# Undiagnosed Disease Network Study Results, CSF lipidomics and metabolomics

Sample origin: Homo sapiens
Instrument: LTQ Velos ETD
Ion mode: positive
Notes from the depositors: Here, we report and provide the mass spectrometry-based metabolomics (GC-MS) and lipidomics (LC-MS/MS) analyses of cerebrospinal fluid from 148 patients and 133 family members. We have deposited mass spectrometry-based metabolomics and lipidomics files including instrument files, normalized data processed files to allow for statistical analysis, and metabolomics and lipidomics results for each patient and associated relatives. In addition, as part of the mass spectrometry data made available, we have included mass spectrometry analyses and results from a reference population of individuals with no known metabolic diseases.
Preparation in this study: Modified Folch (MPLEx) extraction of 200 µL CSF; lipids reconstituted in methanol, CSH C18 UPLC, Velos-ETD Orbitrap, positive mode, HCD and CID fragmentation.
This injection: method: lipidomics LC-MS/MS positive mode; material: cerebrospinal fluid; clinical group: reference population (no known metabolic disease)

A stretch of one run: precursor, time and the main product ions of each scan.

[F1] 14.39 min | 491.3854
Ion m/z|Int.
270.3165|9
379.2692|8
387.1491|8
403.0843|20
407.0720|9
417.0808|11
431.1554|44
432.1303|17
433.1805|23
434.2433|8
435.1184|10
446.8052|21
455.3426|13
456.2656|10
473.2886|100
474.2946|38
482.8728|21
483.4760|10

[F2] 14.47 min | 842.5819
Ion m/z|Int.
479.3048|42
480.2994|31
533.3099|30
656.2930|31
689.3568|34
693.5833|36
731.7189|30
744.4575|32
754.3428|27
756.9502|91
758.1345|53
765.6331|25
782.5098|63
783.7991|81
784.8836|53
807.4844|46
824.4880|100
825.4682|41

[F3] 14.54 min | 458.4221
Ion m/z|Int.
156.1022|8
174.1063|49
325.2920|100
326.2969|4
440.4026|16
441.2662|17

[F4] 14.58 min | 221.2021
Ion m/z|Int.
109.1387|1
111.1254|1
113.1261|1
137.1768|1
149.1525|1
157.1195|1
159.1596|1
161.1861|3
162.0468|1
163.1241|4
175.1459|5
177.1864|1
193.2297|3
203.1034|16
204.1444|2
221.1982|100

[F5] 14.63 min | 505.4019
Ion m/z|Int.
357.2286|10
387.1394|10
403.4017|12
407.3617|21
409.3704|8
417.4358|20
419.7678|10
421.0553|11
423.2332|8
431.3719|13
445.2337|27
446.1372|18
447.2855|21
461.2187|14
469.5635|19
487.3195|98
488.2908|58
497.0686|100

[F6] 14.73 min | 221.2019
Ion m/z|Int.
109.0690|8
111.1041|4
125.0591|6
149.0942|4
151.0829|6
161.1468|23
162.1577|4
163.1095|14
165.0965|10
175.1031|21
177.0572|6
179.1834|16
193.1768|19
203.0760|100
204.1033|12

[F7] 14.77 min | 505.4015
Ion m/z|Int.
313.2823|9
347.1535|8
371.1118|16
375.2571|10
407.1781|8
417.4453|13
421.0318|20
445.1072|37
446.1834|13
447.2565|33
461.1037|11
462.0839|12
463.1155|7
469.2707|10
470.4310|8
487.4378|100
488.2954|33
497.0317|90

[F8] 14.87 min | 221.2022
Ion m/z|Int.
113.1331|2
121.0598|1
125.1125|1
127.0726|1
133.1247|1
137.1387|1
157.1967|1
161.1312|4
163.1288|2
175.2042|3
177.1908|1
179.2154|3
193.1695|1
203.1288|12
204.2300|2
217.1030|1
221.2011|100

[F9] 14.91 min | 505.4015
Ion m/z|Int.
161.0852|15
241.2514|14
303.1424|16
337.2867|14
417.2730|18
418.8960|16
429.3233|20
443.1684|19
445.1935|66
447.1693|48
448.2007|14
461.0547|21
463.2357|16
469.2888|18
487.3316|98
488.3338|100
496.7163|56
497.4461|36

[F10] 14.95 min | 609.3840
Ion m/z|Int.
363.2578|9
419.1457|39
421.2165|9
475.3412|46
519.4921|10
521.3304|13
535.2294|12
548.4449|13
549.4448|38
551.2573|22
553.3215|21
565.2118|11
573.0923|12
577.5541|9
590.5803|17
591.4309|43
592.3616|35
609.3914|100

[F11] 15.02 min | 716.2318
Ion m/z|Int.
149.0456|8
221.0852|5
223.0646|9
225.0436|5
237.0805|51
267.0005|5
281.0530|18
285.0106|14
297.0836|3
299.0629|11
341.0192|36
355.0715|100
359.0303|24
371.1036|11
429.0907|26

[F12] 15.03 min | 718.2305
Ion m/z|Int.
237.0803|82
238.0827|17
239.0773|18
281.0522|18
283.0502|14
285.0105|18
299.0616|19
341.0197|25
342.0206|17
343.0175|41
355.0711|89
356.0713|62
357.0688|100
359.0313|20
361.0279|32
371.1007|14
429.0930|16
431.0865|32

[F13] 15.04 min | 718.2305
Ion m/z|Int.
297.1273|4
355.1115|5
357.0770|5
371.0825|8
372.1000|4
373.1094|8
429.1553|12
430.1104|11
431.1780|29
445.1350|9
446.1523|9
447.1941|23
521.2507|4
653.2166|9
667.4427|4
669.1013|100
683.2278|39

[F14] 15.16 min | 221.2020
Ion m/z|Int.
95.0990|8
113.0592|6
123.0075|9
125.0345|8
137.1837|10
145.1767|6
149.1615|19
161.0269|45
163.1170|35
164.1979|6
165.1319|7
175.2159|22
177.1743|6
193.1309|14
203.1955|100
204.1007|26

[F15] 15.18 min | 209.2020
Ion m/z|Int.
135.1490|2
139.1150|15
149.0804|23
151.1769|5
153.1594|7
167.0932|20
181.1908|3
191.1751|49
192.1713|9
209.2016|100

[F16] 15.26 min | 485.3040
Ion m/z|Int.
97.8815|37
123.0423|72
137.0581|41
181.0840|91
195.1001|94
197.0788|53
209.0809|40
223.0948|61
232.2299|35
239.1292|44
255.1216|56
267.1222|46
295.1524|46
353.1028|37
353.1938|100
415.3395|37
425.2367|36
467.3265|39

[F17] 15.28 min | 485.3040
Ion m/z|Int.
209.1851|12
253.2144|12
269.2174|11
353.2435|14
355.2405|17
359.3020|22
387.0880|11
397.2968|34
411.2688|12
424.2095|12
425.1891|73
426.2629|12
427.2890|37
443.2190|11
453.1715|14
467.1288|100
468.2602|43
476.3021|11

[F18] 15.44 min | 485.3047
Ion m/z|Int.
353.2686|22
355.2998|20
359.2599|21
397.2709|30
401.1230|18
411.2088|17
425.1020|79
426.2297|13
427.1836|33
439.3445|18
441.1881|31
443.3483|15
449.1245|13
453.2085|13
466.4301|18
467.3250|100
468.3978|37
476.6605|29

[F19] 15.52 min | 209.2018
Ion m/z|Int.
100.0729|6
112.9150|3
125.1346|2
135.1328|3
149.1230|18
151.1094|6
152.1564|19
153.1752|4
163.1770|6
167.2058|17
173.1789|1
181.2143|2
191.1278|48
209.2056|100

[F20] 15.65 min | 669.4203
Ion m/z|Int.
293.2394|16
325.3911|14
339.0243|13
425.4124|22
437.2522|11
499.4040|13
537.2811|14
539.4008|44
581.3433|16
583.3237|15
584.2175|15
595.2706|23
609.5251|37
611.3566|94
613.4839|24
625.1539|15
651.3073|100
652.4416|32

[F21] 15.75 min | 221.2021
Ion m/z|Int.
111.0919|6
119.0562|10
122.0467|6
125.0363|11
135.9814|5
137.0844|6
151.0669|7
159.0692|7
161.1457|24
163.1788|26
165.1914|14
175.1903|23
177.1395|15
179.1166|18
193.1194|21
203.1835|100
204.1626|16

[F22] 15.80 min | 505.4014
Ion m/z|Int.
333.2282|3
385.3578|4
403.4216|7
404.2791|4
417.2767|5
421.1361|7
431.1712|4
433.3085|4
445.0959|10
446.1736|6
447.3907|10
461.3463|4
469.2101|5
470.3587|3
487.3643|33
488.3582|19
497.2558|38
505.3973|100

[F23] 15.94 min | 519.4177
Ion m/z|Int.
313.2138|11
327.2485|10
357.3666|10
387.1095|12
389.4427|11
431.2252|11
434.9597|11
437.1501|10
445.3015|16
459.1772|43
460.1494|15
461.2834|62
475.1925|13
484.3586|11
491.3350|10
501.3221|100
502.3743|53
510.8244|12

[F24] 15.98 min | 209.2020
Ion m/z|Int.
113.0680|2
121.1468|4
123.0765|2
124.1324|4
135.0919|4
149.1279|20
151.1460|3
152.1882|16
153.1940|3
163.1631|3
165.1883|1
167.1385|14
181.2017|2
182.1938|20
191.1305|39
192.1777|7
209.2039|100

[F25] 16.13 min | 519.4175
Ion m/z|Int.
255.2911|8
313.2597|7
327.2945|8
387.2379|14
417.0395|8
433.9111|13
443.3631|7
445.4017|14
459.2249|30
461.2329|41
475.1981|11
476.4103|11
483.4669|10
497.6621|7
501.3835|100
502.4764|23
511.0368|11
513.6636|9

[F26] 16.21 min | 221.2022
Ion m/z|Int.
111.0683|1
123.1239|1
147.1762|1
151.0820|1
161.1578|4
165.1463|1
175.1721|3
177.1880|1
193.1380|2
203.1085|13
204.2309|1
211.2666|1
221.2014|100

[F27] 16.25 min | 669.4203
Ion m/z|Int.
325.2165|6
379.2915|4
397.1809|3
469.7314|3
479.2651|3
494.7562|4
539.2999|6
575.9427|4
584.2795|7
593.6652|4
609.4077|11
611.4244|100
613.1474|7
621.6810|3
634.6084|5
639.5321|4
651.2831|14

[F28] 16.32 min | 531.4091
Ion m/z|Int.
167.2188|4
185.2151|4
273.2143|42
291.2067|31
345.2227|100
512.8605|6
513.4615|46

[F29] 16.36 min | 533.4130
Ion m/z|Int.
97.0862|4
111.0581|16
112.0809|5
125.0513|5
167.1092|7
185.1742|5
273.1645|32
274.1710|39
275.1443|23
291.1596|23
292.1636|27
293.1497|16
345.2157|55
346.1920|100
347.1732|62
513.5137|7
514.4058|88
515.3507|56

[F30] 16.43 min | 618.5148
Ion m/z|Int.
531.4833|100
558.4456|3
600.3178|5
601.2733|4

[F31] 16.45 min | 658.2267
Ion m/z|Int.
163.0614|7
237.0805|100
238.0810|30
239.0771|42
311.0993|5
313.0969|4

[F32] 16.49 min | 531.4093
Ion m/z|Int.
111.1160|8
167.1722|4
185.1427|4
273.1690|43
291.1865|31
345.1852|100
512.4649|3
513.3980|57

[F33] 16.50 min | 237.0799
Ion m/z|Int.
104.0638|25
104.8591|3
117.1056|3
123.1386|5
138.1729|9
141.1776|3
152.1495|13
159.1318|4
167.1193|5
175.2115|4
177.2125|15
179.1851|19
193.1067|4
195.1624|9
201.1518|7
209.1520|6
219.1536|100

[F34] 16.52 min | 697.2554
Ion m/z|Int.
311.3042|25
329.3696|32
401.2265|100
457.2488|19
511.3412|16
539.3431|23
567.3942|28
599.6337|26
609.3639|17
621.2348|20
623.4581|20
637.3364|53
638.6107|28
639.2960|21
653.2956|26
661.2676|27
679.4130|95
680.5148|29

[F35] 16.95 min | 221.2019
Ion m/z|Int.
119.1251|6
122.9810|8
161.1023|10
163.0959|18
164.1409|5
164.9923|5
177.1839|7
179.1266|16
180.0095|4
193.2271|11
203.2510|100
204.1488|17

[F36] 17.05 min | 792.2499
Ion m/z|Int.
281.0029|5
283.0414|4
356.9652|4
371.0630|5
372.0732|4
373.1212|5
429.1321|6
430.2151|3
431.1673|7
445.1577|5
447.0962|8
503.0722|8
504.0871|9
505.0573|26
521.1996|5
743.0530|100
757.1678|20
760.6356|4

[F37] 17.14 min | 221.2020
Ion m/z|Int.
109.1501|6
111.0956|10
125.0514|4
149.0511|5
161.1164|10
162.0681|7
165.0839|11
175.2010|18
177.2149|11
179.1226|9
185.1967|6
193.0996|20
203.0648|100
204.1678|15

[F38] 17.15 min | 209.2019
Ion m/z|Int.
113.1286|4
121.1117|5
124.0614|10
135.1600|6
139.1604|35
149.0360|42
151.1440|12
152.1296|28
153.1635|8
163.2133|10
166.2083|5
167.0781|34
177.1048|4
181.1920|5
191.0695|100

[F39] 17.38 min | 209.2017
Ion m/z|Int.
113.0430|4
139.1099|31
149.1207|42
151.1722|13
152.1683|35
153.1785|9
163.1604|10
167.1032|36
173.1617|4
191.0821|100

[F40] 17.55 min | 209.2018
Ion m/z|Int.
121.1489|9
123.1134|4
139.1103|33
149.0963|47
151.1221|12
152.0823|43
153.1810|8
163.1805|10
166.1452|7
167.0746|37
177.1462|4
181.2257|8
182.1981|73
191.0887|100

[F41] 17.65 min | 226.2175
Ion m/z|Int.
86.1134|73
141.1681|37
166.1304|71
167.1957|100
169.1783|7
180.2189|5
184.2209|3
184.9239|3
192.2130|3
193.2305|5
208.1639|41
209.2575|19

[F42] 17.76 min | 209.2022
Ion m/z|Int.
113.0713|2
123.1373|1
124.1387|4
125.1115|1
135.0616|3
149.0511|18
151.1187|5
153.1704|6
163.1088|1
167.1432|13
182.1964|22
191.0501|32
192.1998|7
209.2021|100

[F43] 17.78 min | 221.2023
Ion m/z|Int.
113.0611|7
133.1632|7
149.1240|5
151.1882|5
161.1027|21
161.9880|9
164.1242|5
175.0968|22
179.1000|7
193.1773|10
203.1691|100
204.1600|25

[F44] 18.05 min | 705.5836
Ion m/z|Int.
184.0742|100
185.0778|25
186.0786|11

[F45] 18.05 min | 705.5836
Ion m/z|Int.
184.0219|100
185.0634|27
186.0711|9
686.6494|5
687.6430|11

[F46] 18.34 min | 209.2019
Ion m/z|Int.
100.1198|5
123.1469|2
124.0965|7
127.1336|1
135.1356|2
136.9226|1
139.0936|14
149.0722|15
151.0900|4
163.1633|3
167.0586|18
173.1422|2
181.0135|1
182.2019|27
191.1321|34
192.1996|11
209.2051|100

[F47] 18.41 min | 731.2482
Ion m/z|Int.
184.0742|100
185.0777|13
237.0804|30
238.0811|10

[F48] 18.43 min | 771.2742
Ion m/z|Int.
162.9563|100
184.0741|60
549.4896|10
550.4906|5
711.4365|33
712.4416|14

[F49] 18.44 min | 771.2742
Ion m/z|Int.
587.6697|3
711.5313|100
712.5154|48

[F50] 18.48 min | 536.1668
Ion m/z|Int.
147.0664|13
149.0456|46
167.0561|6
221.0854|14
223.0647|10
225.0440|3
239.0962|4
281.0525|100
299.0630|68
326.9673|12
341.0193|16
344.9779|16
355.0716|3
359.0303|11
415.0387|52
503.1098|3

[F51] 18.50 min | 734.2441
Ion m/z|Int.
184.0684|83
185.0377|15
239.0613|4
684.3971|11
685.2004|100

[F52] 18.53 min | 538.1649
Ion m/z|Int.
147.0662|21
149.0455|85
150.0445|10
151.0420|25
221.0852|14
281.0522|86
282.0528|39
283.0494|100
299.0625|55
300.0628|24
301.0603|68
328.9642|17
343.0164|21
344.9771|12
346.9752|24
361.0272|14
416.0381|11
417.0361|81

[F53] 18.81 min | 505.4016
Ion m/z|Int.
271.1849|16
283.1608|13
297.0959|19
345.3286|17
385.0263|14
391.1726|13
417.1126|34
418.4845|14
431.1323|28
445.3476|36
446.5301|13
447.4903|41
469.3249|22
470.2575|36
487.4043|100
488.2117|65
489.1644|13
496.8971|71

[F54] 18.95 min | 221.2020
Ion m/z|Int.
123.1428|4
125.1501|8
133.1653|6
149.1254|8
161.1409|11
162.0273|5
163.1173|14
165.1764|10
179.1061|10
193.2226|12
203.2617|100
204.1608|14

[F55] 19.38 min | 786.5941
Ion m/z|Int.
184.0530|100
185.0390|23
186.0288|10
727.5180|8
743.4968|4

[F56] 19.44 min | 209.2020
Ion m/z|Int.
100.1239|16
124.1483|16
135.1461|7
139.1335|29
149.0710|46
152.1699|34
153.1776|13
163.2013|4
167.1292|44
177.1544|5
182.1764|62
191.1039|100
192.1975|20
206.1956|4

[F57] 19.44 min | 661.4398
Ion m/z|Int.
493.2531|24
549.3158|83
605.3788|100
661.4412|49

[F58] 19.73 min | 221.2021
Ion m/z|Int.
109.1311|9
121.1301|5
125.1680|11
127.1241|4
133.0930|4
161.2018|15
163.1318|15
165.1327|7
175.2255|18
179.1902|12
203.1407|100
204.2542|18

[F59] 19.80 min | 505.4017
Ion m/z|Int.
225.2030|7
351.2097|5
362.3327|5
364.3185|10
375.0999|8
404.9464|5
417.3114|12
420.2392|7
431.2751|5
445.1872|24
446.3102|8
447.3127|15
461.2249|9
487.3658|52
488.3261|31
490.2647|5
496.9620|55
505.4071|100

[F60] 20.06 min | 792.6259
Ion m/z|Int.
183.9848|13
478.2975|13
612.5916|5
630.6736|4
651.5742|42
664.1014|6
733.5651|34
734.6152|30
756.7309|6
760.8113|3
762.5048|4
763.1927|4
774.6723|100
775.5454|5
